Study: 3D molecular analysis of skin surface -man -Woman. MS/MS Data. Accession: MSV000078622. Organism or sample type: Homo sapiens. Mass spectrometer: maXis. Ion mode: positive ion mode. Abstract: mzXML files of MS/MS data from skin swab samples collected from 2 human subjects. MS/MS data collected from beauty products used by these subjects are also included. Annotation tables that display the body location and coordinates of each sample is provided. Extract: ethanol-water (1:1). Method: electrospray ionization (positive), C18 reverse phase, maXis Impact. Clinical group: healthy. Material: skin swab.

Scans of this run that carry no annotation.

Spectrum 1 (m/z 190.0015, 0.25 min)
mz,intensity
84.955,25
98.004,38
99.019,33
110.005,26
110.066,29
110.972,38
113.984,65
120.929,27
125.983,27
130.083,72
134.069,27
143.997,100
144.021,45
150.002,36
151.033,29
156.026,34
158.049,27
159.990,25
160.990,28
162.006,27
165.064,30
167.937,27
168.064,38
170.015,31
171.041,27
171.992,34
172.024,31
172.087,47
173.054,34
173.974,37
174.019,30
178.000,74
188.178,31
190.001,25

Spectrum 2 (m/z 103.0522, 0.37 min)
mz,intensity
102.020,26
103.053,100

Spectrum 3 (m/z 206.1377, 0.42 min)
mz,intensity
103.060,18
113.966,25
120.076,36
121.931,7
125.056,27
132.101,29
141.957,37
145.061,20
145.928,27
146.031,5
149.058,27
166.086,55
170.113,20
171.969,21
173.077,23
179.061,22
188.127,18
188.991,19
198.789,28
206.136,100

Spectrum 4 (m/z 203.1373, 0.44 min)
mz,intensity
85.122,14
97.974,26
98.024,34
110.070,34
116.069,23
128.948,33
132.100,94
132.153,13
145.061,23
154.177,36
157.134,32
161.007,21
164.958,25
174.053,22
184.103,26
185.123,27
186.961,19
201.114,18
203.138,100

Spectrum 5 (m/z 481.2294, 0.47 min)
mz,intensity
120.083,38
121.084,36
136.079,46
165.176,20
166.086,100
166.910,14
167.084,35
221.090,24
226.997,28
229.059,30
233.116,38
242.126,35
243.193,17
269.149,10
279.134,28
283.118,27
303.141,85
313.238,25
317.144,33
319.038,8
330.016,30
357.091,28
377.194,22
384.062,10
423.045,20
457.090,29
478.269,22
479.266,22
479.689,15
481.225,33

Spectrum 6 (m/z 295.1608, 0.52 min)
mz,intensity
88.866,22
116.922,17
120.084,27
143.121,14
154.098,21
157.094,29
160.132,100
161.130,26
161.855,6
164.057,29
166.094,30
167.141,24
196.997,6
212.072,17
216.056,18
231.124,24
233.131,22
234.111,24
235.092,19
255.225,15
257.246,40
258.066,27
276.109,25
279.260,24
281.179,12
283.084,5
293.240,19

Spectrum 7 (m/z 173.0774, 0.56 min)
mz,intensity
115.938,20
130.036,20
132.009,28
148.095,19
157.007,30
158.091,16
159.074,46
171.106,32
173.078,100

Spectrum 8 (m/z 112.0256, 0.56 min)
mz,intensity
102.034,100
110.063,98

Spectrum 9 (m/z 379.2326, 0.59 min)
mz,intensity
101.912,58
129.060,62
146.060,68
154.979,48
156.073,67
157.089,70
162.199,48
197.129,78
199.061,73
200.006,90
205.091,38
207.119,45
225.055,45
284.875,70
291.046,57
293.059,100
293.175,78
303.086,42
311.135,62
319.159,50
353.183,58
360.121,63
361.160,70
364.136,55
377.201,28

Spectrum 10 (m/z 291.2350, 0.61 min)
mz,intensity
78.935,36
97.092,6
116.088,27
129.114,28
130.064,42
132.099,27
144.106,25
145.087,42
156.992,20
157.089,46
158.114,35
160.087,29
160.133,100
163.039,34
170.090,40
170.895,26
199.093,30
209.069,28
209.106,29
215.126,38
243.224,24
246.079,41
247.104,33
255.124,28
272.157,25
276.129,34
277.112,34
289.215,31

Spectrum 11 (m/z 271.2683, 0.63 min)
mz,intensity
103.070,53
105.095,28
113.095,62
129.128,38
141.069,33
149.011,39
152.069,47
177.006,100
177.056,36
209.198,25
213.073,31
221.090,36
229.008,16
229.149,29
229.216,95
231.227,50
232.952,26
249.179,40
250.986,36
254.247,32
269.058,17

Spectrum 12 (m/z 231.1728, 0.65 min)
mz,intensity
112.033,51
116.070,78
131.950,26
140.984,37
159.142,32
169.045,24
171.127,41
183.119,24
185.174,45
188.163,35
190.131,42
196.967,38
199.095,36
203.007,11
213.067,41
213.163,34
223.104,30
227.739,35
229.088,34
229.122,29
229.154,100
229.211,27
231.170,58

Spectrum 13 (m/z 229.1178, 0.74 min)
mz,intensity
97.062,11
109.099,9
110.070,9
115.033,12
116.070,30
117.072,12
118.967,11
132.101,16
134.997,8
135.017,9
136.990,9
142.945,10
151.037,11
151.116,11
159.096,8
173.015,8
178.117,10
182.062,10
183.113,100
183.143,9
184.111,10
186.963,13
186.991,9
188.037,9
198.189,8
204.962,11
207.045,9
208.997,9
211.071,12
211.110,12
211.119,9
213.140,21
218.076,10
227.139,10
227.198,10
229.117,50

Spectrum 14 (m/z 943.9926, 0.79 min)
mz,intensity
188.067,44
205.097,58
227.069,28
409.185,28
410.143,22
415.278,19
630.844,29
635.602,29
691.874,30
700.191,34
705.071,39
716.995,26
745.964,15
772.306,34
853.214,17
860.572,25
889.804,32
901.066,19
921.940,27
923.754,21
927.078,25
937.049,31
943.986,100

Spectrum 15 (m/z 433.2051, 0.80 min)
mz,intensity
100.984,41
115.054,53
118.067,35
132.101,53
146.060,52
166.100,55
175.020,48
188.071,69
189.078,62
205.095,100
205.185,14
221.078,38
227.072,46
231.021,52
280.118,38
304.105,15
387.240,42
393.437,12
414.196,53

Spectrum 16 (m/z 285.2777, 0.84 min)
mz,intensity
117.090,45
124.875,36
139.109,47
140.943,14
194.986,37
195.203,14
199.005,34
223.041,56
223.101,39
227.096,39
227.201,51
232.164,5
243.225,46
245.068,43
251.131,57
265.141,46
265.968,34
267.115,27
275.263,34
283.149,100
285.275,58

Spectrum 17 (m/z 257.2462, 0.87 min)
mz,intensity
93.025,19
103.074,45
131.003,58
133.089,50
145.925,12
149.138,16
163.146,37
176.028,51
191.178,39
212.052,40
213.102,32
219.206,40
221.075,25
223.045,50
228.138,50
229.222,38
236.024,48
257.246,100

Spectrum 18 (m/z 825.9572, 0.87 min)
mz,intensity
186.991,12
188.067,94
210.091,55
249.057,78
277.115,63
413.269,84
422.112,71
422.762,75
469.940,61
496.964,51
511.150,73
516.596,84
527.976,57
564.069,86
600.057,31
640.212,94
680.031,67
694.940,47
700.707,61
703.006,75
709.586,57
711.071,69
736.693,82
739.071,67
763.620,94
768.142,88
772.096,100
788.882,59
797.632,59

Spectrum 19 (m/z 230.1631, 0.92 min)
mz,intensity
115.957,36
116.070,100
116.971,24
117.929,25
118.080,16
126.095,21
140.045,25
146.999,26
155.115,28
162.993,30
167.069,25
183.089,23
183.113,56
183.146,27
184.120,37
187.080,15
187.181,26
187.222,11
193.081,27
194.825,19
201.010,21
208.094,39
211.105,30
215.121,26
228.000,26
228.189,28
228.222,38

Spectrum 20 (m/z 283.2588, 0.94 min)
mz,intensity
167.162,48
171.135,41
177.162,52
178.963,51
193.131,40
193.995,35
201.250,52
214.217,12
217.195,38
218.197,51
219.203,59
221.031,59
222.148,41
223.137,44
226.069,58
237.218,31
240.994,62
243.232,100
247.132,44
248.100,47
251.178,15
255.229,45
265.249,27
267.158,16
267.868,40
281.108,49
281.142,28

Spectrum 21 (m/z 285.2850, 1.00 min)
mz,intensity
77.916,17
95.903,5
107.079,35
111.116,36
164.979,42
215.048,20
225.106,39
225.229,38
228.156,37
229.119,42
236.988,31
237.237,36
240.025,36
242.926,32
243.236,91
244.943,31
256.968,16
257.241,33
258.252,34
265.112,32
265.257,100
269.152,35
283.061,30
283.151,53
283.259,42

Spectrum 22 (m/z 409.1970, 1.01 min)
mz,intensity
118.061,18
121.079,38
142.007,29
144.078,21
146.055,33
188.069,100
189.073,31
195.114,35
205.090,48
206.130,29
208.922,21
239.049,39
247.123,30
273.171,21
291.039,9
295.733,44
303.068,29
313.199,19
318.061,30
319.024,26
324.242,35
364.976,26
371.154,29
374.786,25

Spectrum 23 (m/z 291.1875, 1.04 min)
mz,intensity
102.091,56
123.043,49
127.038,47
132.096,29
139.036,64
142.125,100
146.091,55
147.115,57
158.086,47
158.119,51
160.131,66
174.014,47
183.108,40
194.944,38
197.076,43
197.185,43
199.079,31
201.018,53
208.097,40
243.047,38
243.109,48
245.074,44
245.096,28
248.169,59
251.096,17
252.106,52
261.071,36
273.220,58
274.234,30
276.133,38
289.134,48
289.223,47
291.188,67

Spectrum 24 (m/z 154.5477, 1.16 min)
mz,intensity
111.074,86
125.065,77
128.022,100
136.065,63
137.097,77

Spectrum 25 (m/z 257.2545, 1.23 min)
mz,intensity
109.097,28
119.978,83
145.097,58
171.137,64
175.002,61
182.842,27
183.912,62
194.983,45
195.094,17
207.131,58
212.919,28
214.085,91
215.030,100
215.199,72
215.275,39
215.854,47
223.053,70
228.899,84
237.221,59
238.225,80
238.919,19
241.071,75

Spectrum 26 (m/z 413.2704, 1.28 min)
mz,intensity
91.054,26
130.889,19
131.001,20
131.975,28
136.930,25
183.097,24
196.068,37
234.010,13
251.102,26
253.077,9
255.925,13
279.074,19
281.944,12
283.118,30
298.147,19
310.163,22
322.874,4
324.167,21
329.109,28
338.117,20
353.261,25
364.888,4
375.159,23
393.263,29
395.243,16
395.303,24
411.356,34
413.270,100

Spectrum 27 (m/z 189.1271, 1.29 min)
mz,intensity
100.026,41
104.055,41
123.081,41
128.990,37
143.057,50
144.073,34
145.929,34
146.062,28
147.038,43
147.952,35
147.969,21
149.951,34
150.954,29
153.023,27
160.949,39
163.966,34
167.981,40
173.080,25
187.113,100

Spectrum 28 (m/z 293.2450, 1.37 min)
mz,intensity
88.902,34
108.089,34
110.111,26
120.089,36
142.120,19
160.130,51
161.134,27
166.082,27
183.103,28
184.098,17
196.905,31
231.103,19
250.979,18
251.093,17
272.891,18
273.224,64
277.116,19
291.103,26
291.222,22
293.248,100

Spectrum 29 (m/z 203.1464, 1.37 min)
mz,intensity
89.937,49
110.971,51
113.964,49
123.019,52
126.912,58
141.050,58
142.061,37
142.078,26
144.082,49
145.925,35
146.055,45
159.194,26
159.971,58
169.043,42
179.125,63
182.968,52
183.992,7
185.982,38
188.070,100
188.089,35
189.073,87
189.122,57
201.165,46
201.184,42

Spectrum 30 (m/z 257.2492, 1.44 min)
mz,intensity
99.039,69
111.080,64
116.060,55
117.087,95
121.099,64
133.088,100
163.143,90
168.079,78
182.038,83
185.152,62
216.199,74
219.194,64
223.121,93
223.166,79
230.948,67
237.228,72
239.144,85
241.937,74
251.250,10
